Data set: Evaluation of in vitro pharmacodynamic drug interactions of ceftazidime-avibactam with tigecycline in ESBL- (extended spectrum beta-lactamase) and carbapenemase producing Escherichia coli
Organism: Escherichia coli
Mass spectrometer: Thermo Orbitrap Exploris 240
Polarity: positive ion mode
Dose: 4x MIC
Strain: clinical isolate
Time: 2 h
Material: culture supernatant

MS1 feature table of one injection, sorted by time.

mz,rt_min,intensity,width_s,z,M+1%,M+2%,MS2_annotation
687.500,2.08,4.5e7,8,1,36,8,
227.175,2.08,1.6e7,10,1,13,-,C12H23N2O2+
594.397,2.08,8.9e6,10,1,30,7,
344.254,2.11,3.3e8,10,1,18,1,
116.070,2.11,3.5e7,12,-,-,-,
685.485,2.13,2.6e7,12,1,39,-,
122.081,2.14,1.3e7,34,-,-,-,
342.238,2.20,2.8e8,11,1,17,1,
683.469,2.22,1.9e7,8,1,41,-,
371.181,2.23,1.5e7,21,1,19,3,
279.170,2.25,1.6e8,8,1,16,1,
427.291,2.37,1.9e7,11,1,21,3,C21H39N4O5+
313.154,2.45,1.4e7,8,1,19,2,
615.359,2.45,1.0e7,11,1,34,8,
245.186,2.47,6.8e8,20,1,13,1,
86.096,2.47,2.0e7,26,1,5,-,C5H12N+
99.092,2.47,8.7e6,5,1,6,-,C5H11N2+
275.139,2.50,1.3e7,9,1,16,-,C15H19N2O3+
413.275,2.54,2.3e7,13,1,20,-,C20H37N4O5+
330.238,2.54,1.1e7,14,1,16,-,
439.291,2.62,8.1e7,25,1,23,3,C22H39N4O5+
328.223,2.70,2.4e8,19,1,16,1,
655.438,2.70,1.9e7,13,1,36,9,
122.081,2.72,1.2e7,14,-,-,-,
229.154,2.75,1.3e8,40,-,-,-,
369.165,2.79,1.6e7,19,1,19,-,C17H25N2O7+
279.170,2.81,1.7e8,10,1,15,1,
251.150,2.93,2.6e8,52,1,13,1,
491.286,2.95,2.1e7,15,1,32,5,C25H39N4O6+
471.245,2.95,1.1e7,22,1,26,4,C21H35N4O8+
104.107,2.98,8.0e6,6,-,-,-,Choline; C5H14NO [M]+
265.154,3.01,1.4e8,12,1,14,1,C14H21N2O3+
394.233,3.03,2.9e7,11,1,22,3,
116.070,3.06,2.2e7,18,-,-,-,
122.081,3.06,1.2e7,12,-,-,-,
114.066,3.10,2.5e7,6,-,-,-,
104.107,3.12,2.1e7,8,-,-,-,Choline; C5H14NO [M]+
122.081,3.15,1.2e7,7,-,-,-,
263.142,3.21,6.5e7,13,1,11,5,C11H23N2O3S+
122.081,3.21,1.1e7,3,-,-,-,
269.106,3.27,3.9e7,22,1,13,5,C11H17N4O2S+
122.081,3.27,1.1e7,6,-,-,-,
122.081,3.33,1.2e7,6,-,-,-,
104.107,3.35,9.0e7,7,-,-,-,Choline; C5H14NO [M]+
544.370,3.35,1.1e7,30,1,31,-,
132.102,3.40,8.4e6,18,-,-,-,C6H14NO2+
104.107,3.41,1.7e8,10,1,5,-,Choline; C5H14NO [M]+
116.070,3.41,2.3e7,22,-,-,-,
122.081,3.43,1.2e7,11,-,-,-,
235.119,3.46,5.5e7,31,-,-,-,C11H15N4O2+
403.150,3.46,9.5e6,19,1,20,3,
105.110,3.47,1.0e7,3,1,2,-,
231.170,3.50,6.1e8,13,-,-,-,
104.107,3.54,1.7e8,4,1,6,-,C5H14NO+
522.422,3.54,1.0e7,7,1,29,4,
199.144,3.55,1.0e7,17,1,12,-,C10H19N2O2+
104.107,3.57,1.9e8,13,-,-,-,C5H14NO+
316.223,3.57,1.1e8,20,1,15,-,
546.386,3.58,1.5e7,19,1,27,-,
122.081,3.60,1.0e7,3,-,-,-,
336.191,3.64,2.8e7,13,1,19,-,
116.070,3.64,1.9e7,11,-,-,-,
72.081,3.64,1.9e7,14,1,5,-,
237.134,3.64,1.4e7,43,1,14,-,
247.108,3.66,1.1e7,12,1,17,-,C13H15N2O3+
122.081,3.66,9.8e6,5,-,-,-,
130.097,3.67,9.3e6,5,1,8,-,C5H12N3O+
231.170,3.69,9.5e8,20,1,12,1,C11H23N2O3+
104.107,3.69,4.2e7,7,-,-,-,Choline; C5H14NO [M]+
235.119,3.71,7.6e7,14,1,11,-,C11H15N4O2+
270.192,3.72,2.6e8,12,1,12,1,C12H24N5O2+
231.178,3.72,8.1e6,21,1,12,-,
130.097,3.74,1.2e7,6,1,7,-,C5H12N3O+
231.164,3.75,9.1e6,7,-,-,-,
314.207,3.88,4.1e7,17,1,15,-,
304.176,3.88,2.1e7,11,1,15,1,
116.070,3.89,2.0e7,16,-,-,-,
122.081,3.89,1.2e7,19,-,-,-,
132.102,3.92,4.1e7,11,-,-,-,C6H14NO2+
326.207,4.00,1.9e7,39,-,-,-,C16H28N3O4+
132.102,4.06,5.6e7,8,1,0,-,C6H14NO2+
122.081,4.06,1.1e7,8,-,-,-,
510.328,4.08,1.3e7,22,-,-,-,
360.191,4.14,1.0e7,42,-,-,-,
265.154,4.15,8.1e7,15,1,15,1,
229.147,4.15,8.6e6,11,-,-,-,
263.142,4.17,3.2e7,15,1,12,5,C11H23N2O3S+
229.154,4.28,1.8e9,14,1,12,1,
394.233,4.28,1.9e7,16,1,27,-,
230.152,4.28,1.3e7,24,1,9,-,
622.380,4.28,1.3e7,13,1,32,-,
70.065,4.28,1.2e7,14,1,6,-,
70.064,4.28,1.1e7,14,1,6,-,
132.102,4.29,7.6e7,14,-,-,-,C6H14NO2+
86.096,4.29,2.8e7,46,-,-,-,C5H12N+
166.086,4.29,2.6e7,18,-,-,-,
229.147,4.32,1.8e7,11,-,-,-,
276.170,4.32,1.3e7,13,1,17,-,C15H22N3O2+
229.149,4.32,1.1e7,4,-,-,-,
86.096,4.36,3.4e7,4,-,-,-,C5H12N+
70.065,4.36,1.2e7,11,1,5,-,
514.323,4.37,2.9e7,17,1,25,-,C24H44N5O7+
120.081,4.39,1.0e7,5,-,-,-,C8H10N+
229.162,4.40,1.1e7,16,-,-,-,
560.365,4.42,2.3e7,29,-,-,-,
470.297,4.42,1.3e7,18,-,-,-,C22H40N5O6+
132.102,4.43,1.2e8,7,1,7,-,C6H14NO2+
573.396,4.45,1.2e7,9,1,32,8,
242.186,4.46,1.6e8,8,1,11,-,C12H24N3O2+
86.096,4.46,5.5e7,8,-,-,-,C5H12N+
332.218,4.53,5.5e7,22,1,16,-,C15H30N3O5+
231.113,4.53,1.7e7,8,1,14,-,
86.096,4.54,6.0e7,5,-,-,-,C5H12N+
120.081,4.56,4.3e7,6,1,10,26,C8H10N+
116.070,4.59,2.1e7,19,-,-,-,
132.102,4.60,2.0e8,4,-,-,-,
86.096,4.60,6.8e7,6,-,-,-,C5H12N+
295.165,4.62,1.5e8,13,1,16,1,C15H23N2O4+
120.081,4.62,7.5e7,4,1,5,15,C8H10N+
249.127,4.65,1.8e7,16,1,11,-,met-val; C10H20N2O3S [M+H]+
132.102,4.71,3.0e8,9,-,-,-,
594.349,4.73,2.0e7,13,-,-,-,
120.081,4.74,1.4e8,7,-,-,-,C8H10N+
86.096,4.74,8.4e7,7,-,-,-,C5H12N+
263.129,4.74,8.1e6,15,1,11,-,
263.139,4.77,1.2e9,17,1,15,-,
70.064,4.77,1.1e7,17,1,4,-,
70.065,4.77,9.1e6,12,1,4,-,
166.086,4.79,7.0e8,13,1,0,1,
120.081,4.79,1.6e8,7,1,0,-,C8H10N+
167.089,4.79,7.1e7,15,1,5,-,
121.084,4.79,1.4e7,15,1,5,-,
172.106,4.79,1.4e7,16,1,4,-,
304.176,4.83,2.1e8,11,1,15,1,
87.100,4.83,9.5e6,11,-,-,-,
265.146,4.83,9.4e6,16,-,-,-,
263.146,4.83,8.6e6,15,-,-,-,
231.113,4.88,1.2e7,8,1,16,-,C13H15N2O2+
86.096,4.90,2.9e8,11,-,-,-,C5H12N+
86.096,4.93,2.7e8,5,1,0,-,C5H12N+
256.177,4.96,3.0e8,9,1,11,-,C11H22N5O2+
86.096,4.97,3.2e8,5,1,0,-,C5H12N+
139.119,4.99,1.1e7,16,-,-,-,
132.102,5.02,9.6e8,9,1,6,-,
86.096,5.02,3.5e8,6,1,5,-,C5H12N+
329.149,5.02,4.6e7,11,1,21,2,
254.161,5.04,4.0e8,11,-,-,-,C11H20N5O2+
86.096,5.05,2.9e8,4,1,0,-,C5H12N+
122.081,5.05,1.0e7,9,-,-,-,
86.096,5.07,2.7e8,4,1,0,-,C5H12N+
133.105,5.07,5.1e7,4,1,3,-,
86.096,5.08,2.3e8,4,1,0,-,C5H12N+
255.164,5.08,4.3e7,11,-,-,-,
132.104,5.08,1.5e7,8,-,-,-,
132.102,5.11,6.3e8,7,-,-,-,
371.229,5.11,1.3e7,17,-,-,-,C17H31N4O5+
122.081,5.18,1.1e7,7,-,-,-,
120.081,5.18,9.9e6,8,-,-,-,C8H10N+
260.143,5.19,2.2e7,10,1,13,5,C11H22N3O2S+
276.170,5.22,1.5e8,9,1,15,1,C15H22N3O2+
360.213,5.25,9.4e6,14,1,17,-,C16H30N3O6+
86.096,5.27,1.0e8,6,-,-,-,C5H12N+
320.164,5.27,4.2e7,9,1,13,5,C13H26N3O4S+
116.070,5.27,2.0e7,29,-,-,-,
122.081,5.28,1.1e7,6,-,-,-,
129.102,5.28,1.0e7,9,1,9,-,
132.102,5.30,2.8e8,7,-,-,-,C6H14NO2+
86.096,5.33,1.3e8,6,-,-,-,C5H12N+
301.129,5.33,1.7e7,18,1,17,-,C15H17N4O3+
217.155,5.35,1.7e8,10,1,10,-,
411.260,5.35,1.1e7,17,1,24,4,
72.081,5.35,8.8e6,16,1,5,-,
374.228,5.36,1.3e7,12,1,20,2,
122.081,5.36,1.2e7,5,-,-,-,
534.349,5.38,8.4e6,8,1,28,5,
133.105,5.41,2.8e7,5,-,-,-,
122.081,5.41,8.8e6,5,-,-,-,
86.096,5.42,1.9e8,4,1,0,-,C5H12N+
228.170,5.42,1.3e8,10,1,11,1,C11H22N3O2+
545.365,5.44,3.2e7,7,1,26,5,
311.102,5.44,9.7e6,8,1,22,-,
132.102,5.45,4.7e8,7,1,7,-,
318.202,5.45,1.5e8,9,1,13,1,C14H28N3O5+
635.396,5.45,2.7e7,6,1,33,6,
356.158,5.45,1.8e7,8,1,15,7,C14H27KN3O5+
139.119,5.45,1.1e7,12,-,-,-,
159.113,5.45,1.1e7,7,1,9,-,C7H15N2O2+
340.184,5.45,8.1e6,8,1,17,-,C14H27N3NaO5+
86.096,5.47,2.0e8,4,1,6,-,C5H12N+
118.086,5.47,4.1e7,5,-,-,-,
415.255,5.47,2.7e7,16,1,20,-,C19H35N4O6+
532.334,5.47,1.8e7,9,1,28,4,
312.192,5.47,1.7e7,14,1,20,-,
543.350,5.47,1.5e7,7,1,27,-,
187.108,5.47,1.4e7,9,1,9,-,C8H15N2O3+
132.102,5.50,4.4e8,6,1,7,-,
86.096,5.50,1.8e8,4,1,6,-,C5H12N+
118.086,5.52,6.4e7,3,-,-,-,
226.155,5.58,1.5e8,13,1,12,-,C11H20N3O2+
122.081,5.59,1.2e7,15,-,-,-,
